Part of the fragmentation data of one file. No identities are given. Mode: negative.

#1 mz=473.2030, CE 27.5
165.0920  999, 473.2032  161

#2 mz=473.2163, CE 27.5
59.0137  93, 81.8720  61, 113.9089  70, 210.9336  82, 251.1643  73, 365.1327  75, 473.2153  999

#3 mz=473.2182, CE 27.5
59.0139  999

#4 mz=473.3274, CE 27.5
69.0348  49, 109.0659  808, 160.0169  64, 175.0400  218, 297.2462  47, 305.2488  525, 317.2839  33, 357.3169  573,
385.3480  264, 411.3278  189, 429.3380  460, 473.3311  999

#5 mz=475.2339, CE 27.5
313.1812  999, 475.2338  305

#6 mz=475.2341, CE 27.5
313.1810  999, 475.2332  202

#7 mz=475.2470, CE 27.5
50.9748  116, 71.0136  222, 193.0426  134, 224.9420  135, 276.0292  150, 277.2188  999, 393.2305  163, 475.2448  712

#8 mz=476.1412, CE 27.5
168.0302  999, 476.1410  337

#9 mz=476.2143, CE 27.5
61.9884  999

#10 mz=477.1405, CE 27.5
59.0140  54, 71.0139  40, 121.0295  134, 122.0378  47, 166.0636  128, 167.0714  999, 210.0534  180, 211.0612  669,
299.0202  149, 314.0450  61, 477.1442  849

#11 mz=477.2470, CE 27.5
125.0243  134, 351.2541  97, 395.2439  999

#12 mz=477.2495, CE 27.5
315.1968  999, 477.2503  302

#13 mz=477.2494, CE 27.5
315.1967  999, 477.2493  321

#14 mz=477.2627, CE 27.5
248.2563  121, 279.2336  999, 281.0561  120, 321.2440  133, 441.2020  138, 475.3656  129, 477.2604  517

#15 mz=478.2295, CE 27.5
61.9884  999, 244.0410  102, 316.0632  44

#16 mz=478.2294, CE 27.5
61.9883  999

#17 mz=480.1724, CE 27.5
59.0138  52, 61.9884  999

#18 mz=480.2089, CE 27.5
61.9884  999, 480.2106  58

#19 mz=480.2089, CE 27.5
61.9883  999

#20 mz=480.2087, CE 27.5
61.9883  999

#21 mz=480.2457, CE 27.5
61.9883  999

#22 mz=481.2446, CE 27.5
59.0138  68, 71.0138  45, 133.0298  46, 149.0244  54, 177.0193  999, 303.2176  195, 481.2396  538

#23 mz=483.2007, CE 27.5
195.1062  52, 388.1675  53, 423.2216  59, 447.2243  113, 483.2001  999

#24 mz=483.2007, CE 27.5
195.1062  52, 388.1675  53, 423.2216  59, 447.2243  113, 483.2001  999

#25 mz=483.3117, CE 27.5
152.9960  221, 205.1599  642, 255.2330  999, 411.3259  119, 421.3116  132, 439.3222  960, 455.3159  93

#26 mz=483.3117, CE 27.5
152.9957  89, 205.1598  269, 255.2332  999, 411.3286  57, 421.3107  48, 439.3223  420, 483.3131  378

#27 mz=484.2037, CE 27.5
61.9884  999

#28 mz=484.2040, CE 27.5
61.9884  999

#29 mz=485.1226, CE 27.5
59.0138  73, 78.0096  54, 119.0501  66, 120.0618  60, 135.0454  999, 139.9104  66, 165.0553  105, 171.9330  66,
341.7951  75, 389.7926  72, 401.1275  234, 485.1216  394

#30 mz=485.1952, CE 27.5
75.0873  103, 77.0552  94, 167.0722  104, 183.0295  178, 309.1488  113, 311.0121  97, 425.2271  105, 485.1950  999

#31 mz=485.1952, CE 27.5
75.0873  103, 77.0552  94, 167.0722  104, 183.0295  178, 309.1488  113, 311.0121  97, 425.2271  105, 485.1950  999

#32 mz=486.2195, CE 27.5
61.9884  999

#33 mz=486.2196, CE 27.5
61.9884  999

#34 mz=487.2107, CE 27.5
121.0293  109, 352.1903  224, 357.1252  70, 386.1790  208, 487.2103  999

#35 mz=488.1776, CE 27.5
61.9883  999

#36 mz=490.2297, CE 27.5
61.9883  999

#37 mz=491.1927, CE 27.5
59.0139  999, 71.0138  633, 85.0294  111, 89.0244  955, 101.0242  113, 113.0245  137, 123.0452  153, 131.0350  136,
149.0453  198, 153.0564  112, 160.0528  194, 175.0763  105, 182.0459  171, 190.0636  398, 205.0868  250, 296.1057  294,
311.1286  176, 341.1398  975

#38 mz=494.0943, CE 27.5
61.9883  999, 97.0659  51, 268.0380  133, 269.0449  64, 431.0987  211

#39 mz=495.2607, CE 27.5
59.0139  999

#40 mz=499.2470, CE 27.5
59.0138  57, 62.8989  39, 85.8979  32, 155.9467  40, 310.6931  38, 321.0768  75, 499.2435  999

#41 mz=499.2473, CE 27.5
69.9877  46, 73.9772  55, 121.0298  98, 183.0301  57, 244.7947  48, 499.2463  999

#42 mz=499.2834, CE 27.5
59.0138  68, 65.8948  39, 120.0493  46, 125.0235  50, 187.0741  52, 195.7977  44, 293.1815  47, 343.7660  47,
418.9768  52, 499.2820  999

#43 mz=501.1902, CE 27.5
51.0247  24, 59.0139  42, 73.8809  31, 192.0998  30, 260.2570  34, 406.6600  37, 501.1911  999

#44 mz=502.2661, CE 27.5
61.9883  999, 78.9591  226, 152.9957  56, 171.0065  95, 196.0374  43, 305.2489  279

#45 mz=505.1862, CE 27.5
59.0138  43, 153.0557  40, 181.0872  999, 181.1230  56, 343.1179  84, 469.2079  256

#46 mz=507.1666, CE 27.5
59.0139  101, 229.0512  19, 243.0651  15, 244.0735  82, 254.0584  16, 257.0453  41, 271.0617  99, 272.0689  235,
276.0633  44, 285.0758  36, 286.0842  39, 304.0584  66, 345.1696  62, 463.1404  36, 475.1396  18, 477.1207  39,
491.1340  62, 507.1650  999

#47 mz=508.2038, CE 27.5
61.9884  999, 448.2259  109

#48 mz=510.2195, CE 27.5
61.9883  999

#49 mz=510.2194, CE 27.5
61.9884  999

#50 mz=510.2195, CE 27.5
59.0138  40, 61.9884  999, 450.2313  43

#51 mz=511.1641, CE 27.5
116.9285  999

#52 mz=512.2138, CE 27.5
61.9884  999

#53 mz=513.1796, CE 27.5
116.9286  999

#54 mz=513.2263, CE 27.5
54.2418  802, 56.5699  791, 74.2470  877, 112.4295  999, 170.9436  956

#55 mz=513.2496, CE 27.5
121.0295  999

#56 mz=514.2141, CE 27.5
61.9884  999

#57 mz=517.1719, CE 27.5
159.0454  57, 296.1063  52, 325.0717  96, 340.0954  860, 355.1190  999, 517.1731  88

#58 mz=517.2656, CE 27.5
85.0659  151, 131.0714  999

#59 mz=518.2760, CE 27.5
315.1967  999, 518.2762  381

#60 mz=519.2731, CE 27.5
59.0137  127, 111.0287  28, 145.0877  30, 165.0175  34, 271.8978  32, 329.1776  51, 519.2684  999

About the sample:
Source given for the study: Taxus wallichiana var. chinensis
MS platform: Q Exactive
Title: Reference metabolome of Taxus wallichiana var. chinensis, several tissues, redundant spectra removed
